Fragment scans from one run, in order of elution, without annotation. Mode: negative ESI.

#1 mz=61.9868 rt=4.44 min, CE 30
61.987 : 100

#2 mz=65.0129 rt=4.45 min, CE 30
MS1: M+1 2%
64.005 : 2 | 64.944 : 1 | 65.013 : 100

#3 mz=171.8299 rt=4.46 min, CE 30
99.924 : 7 | 115.919 : 6 | 134.864 : 91 | 136.861 : 100 | 171.830 : 41

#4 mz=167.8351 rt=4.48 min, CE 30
132.866 : 100 | 167.835 : 20

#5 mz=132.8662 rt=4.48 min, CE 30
54.558 : 1 | 73.007 : 1 | 115.002 : 1 | 132.866 : 100

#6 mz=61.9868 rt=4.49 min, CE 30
61.987 : 100

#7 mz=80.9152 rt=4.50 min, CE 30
80.915 : 100

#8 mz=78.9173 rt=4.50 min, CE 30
78.917 : 100

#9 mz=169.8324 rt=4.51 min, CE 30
71.236 : 19 | 71.673 : 18 | 91.213 : 20 | 96.142 : 19 | 105.372 : 18 | 108.242 : 20 | 134.864 : 100

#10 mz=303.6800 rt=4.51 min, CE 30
221.843 : 7 | 222.763 : 100 | 224.762 : 73 | 265.793 : 5 | 267.789 : 5 | 303.679 : 17

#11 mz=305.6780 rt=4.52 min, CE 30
224.761 : 100 | 226.759 : 23 | 305.678 : 14

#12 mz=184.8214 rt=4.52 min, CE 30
80.915 : 81 | 184.821 : 100

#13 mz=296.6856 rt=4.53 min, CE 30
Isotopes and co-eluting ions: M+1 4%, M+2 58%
78.917 : 23 | 80.915 : 22 | 296.686 : 100

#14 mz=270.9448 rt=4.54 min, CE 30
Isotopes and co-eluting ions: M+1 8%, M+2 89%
78.917 : 100

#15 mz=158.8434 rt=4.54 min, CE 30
78.917 : 100 | 158.843 : 18

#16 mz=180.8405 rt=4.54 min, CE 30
78.917 : 34 | 80.915 : 2 | 99.924 : 10 | 180.841 : 100

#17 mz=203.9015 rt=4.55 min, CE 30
78.917 : 100 | 158.844 : 11

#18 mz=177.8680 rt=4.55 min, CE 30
78.917 : 98 | 80.915 : 100 | 160.842 : 21 | 177.869 : 3

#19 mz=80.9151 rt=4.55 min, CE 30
80.915 : 100

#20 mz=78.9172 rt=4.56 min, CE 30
78.917 : 100

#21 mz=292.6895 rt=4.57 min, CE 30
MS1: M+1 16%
78.917 : 32 | 203.077 : 1 | 207.039 : 3 | 292.690 : 100

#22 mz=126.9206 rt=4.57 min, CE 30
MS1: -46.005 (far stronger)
80.554 : 100 | 112.900 : 83

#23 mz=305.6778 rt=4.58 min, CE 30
168.840 : 5 | 224.761 : 100 | 226.760 : 27 | 305.677 : 14

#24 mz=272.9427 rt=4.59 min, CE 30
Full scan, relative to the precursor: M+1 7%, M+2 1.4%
80.915 : 100

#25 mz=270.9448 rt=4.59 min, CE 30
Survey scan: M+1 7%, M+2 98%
78.917 : 100

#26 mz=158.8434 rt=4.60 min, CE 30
78.917 : 100 | 158.843 : 18

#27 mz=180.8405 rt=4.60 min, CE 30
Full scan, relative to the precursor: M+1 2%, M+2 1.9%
78.917 : 52 | 80.915 : 4 | 99.924 : 10 | 180.841 : 100

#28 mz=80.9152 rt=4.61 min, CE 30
80.915 : 100

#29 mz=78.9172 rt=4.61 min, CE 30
78.917 : 100

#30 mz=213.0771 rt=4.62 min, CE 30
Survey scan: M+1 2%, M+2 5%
53.971 : 1 | 63.961 : 2 | 64.969 : 13 | 93.053 : 1 | 132.866 : 2 | 134.864 : 1 | 142.003 : 2 | 147.099 : 5 | 149.115 : 10 | 213.077 : 100

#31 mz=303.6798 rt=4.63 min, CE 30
221.842 : 6 | 222.763 : 100 | 224.762 : 80 | 303.680 : 19

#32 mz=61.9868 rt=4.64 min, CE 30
61.987 : 100

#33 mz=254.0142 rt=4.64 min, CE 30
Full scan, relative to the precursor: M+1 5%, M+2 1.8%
61.987 : 100

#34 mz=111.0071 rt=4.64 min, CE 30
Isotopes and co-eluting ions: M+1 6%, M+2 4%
55.017 : 42 | 55.909 : 10 | 83.012 : 100 | 93.120 : 10 | 111.007 : 16

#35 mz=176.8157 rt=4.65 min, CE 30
67.035 : 1 | 78.917 : 14 | 87.007 : 1 | 176.816 : 100

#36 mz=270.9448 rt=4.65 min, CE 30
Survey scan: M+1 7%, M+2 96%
78.917 : 100

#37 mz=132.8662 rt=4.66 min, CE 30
55.298 : 2 | 65.366 : 3 | 98.481 : 2 | 101.176 : 3 | 114.859 : 2 | 132.866 : 100

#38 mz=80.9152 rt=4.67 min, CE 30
80.915 : 100

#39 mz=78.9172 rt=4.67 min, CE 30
78.917 : 100

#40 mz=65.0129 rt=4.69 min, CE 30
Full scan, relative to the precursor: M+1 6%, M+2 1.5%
59.461 : 1 | 65.013 : 100

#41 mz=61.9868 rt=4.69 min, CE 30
61.987 : 100

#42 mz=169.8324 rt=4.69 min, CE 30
132.866 : 28 | 134.864 : 100 | 169.832 : 25

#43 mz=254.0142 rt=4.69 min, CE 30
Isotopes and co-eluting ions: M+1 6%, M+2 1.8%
61.987 : 100

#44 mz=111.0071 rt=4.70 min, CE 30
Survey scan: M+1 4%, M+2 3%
51.937 : 11 | 55.017 : 23 | 83.012 : 100 | 111.007 : 17

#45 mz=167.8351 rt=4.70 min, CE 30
132.866 : 100 | 167.835 : 18

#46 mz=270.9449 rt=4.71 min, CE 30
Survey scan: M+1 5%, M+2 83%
78.917 : 100

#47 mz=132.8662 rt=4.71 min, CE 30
52.604 : 1 | 89.071 : 1 | 108.001 : 1 | 132.866 : 100

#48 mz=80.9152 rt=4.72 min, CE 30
80.915 : 100

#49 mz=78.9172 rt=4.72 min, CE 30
50.001 : 1 | 78.917 : 100

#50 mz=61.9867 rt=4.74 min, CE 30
61.987 : 100

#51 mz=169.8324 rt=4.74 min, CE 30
132.866 : 32 | 134.864 : 100 | 169.832 : 25

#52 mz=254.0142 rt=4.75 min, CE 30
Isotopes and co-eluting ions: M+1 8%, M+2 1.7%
61.987 : 100

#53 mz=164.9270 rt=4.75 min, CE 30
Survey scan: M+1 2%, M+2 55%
67.029 : 49 | 121.028 : 22 | 162.890 : 2 | 164.927 : 100

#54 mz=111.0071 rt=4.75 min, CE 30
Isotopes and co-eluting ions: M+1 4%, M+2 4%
55.017 : 38 | 83.012 : 100 | 86.992 : 10 | 94.125 : 10

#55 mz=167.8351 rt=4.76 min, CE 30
132.866 : 100 | 167.835 : 21

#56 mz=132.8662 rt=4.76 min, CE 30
67.028 : 2 | 89.084 : 1 | 132.866 : 100

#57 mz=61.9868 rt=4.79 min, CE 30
61.987 : 100

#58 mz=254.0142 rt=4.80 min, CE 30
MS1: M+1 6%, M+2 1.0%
61.987 : 100

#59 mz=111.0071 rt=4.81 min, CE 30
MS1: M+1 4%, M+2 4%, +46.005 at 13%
52.481 : 11 | 55.017 : 15 | 83.012 : 100 | 83.563 : 11 | 101.796 : 10 | 104.231 : 11 | 111.008 : 13

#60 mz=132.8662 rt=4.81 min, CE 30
115.001 : 1 | 132.866 : 100

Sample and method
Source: Homo sapiens
Acquired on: Thermo Q Exactive Plus Orbitrap
Time: time point 2
Material: jejunum lumen supernatant
Method: HILIC, negative mode
Run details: factor: Time point 2
Title: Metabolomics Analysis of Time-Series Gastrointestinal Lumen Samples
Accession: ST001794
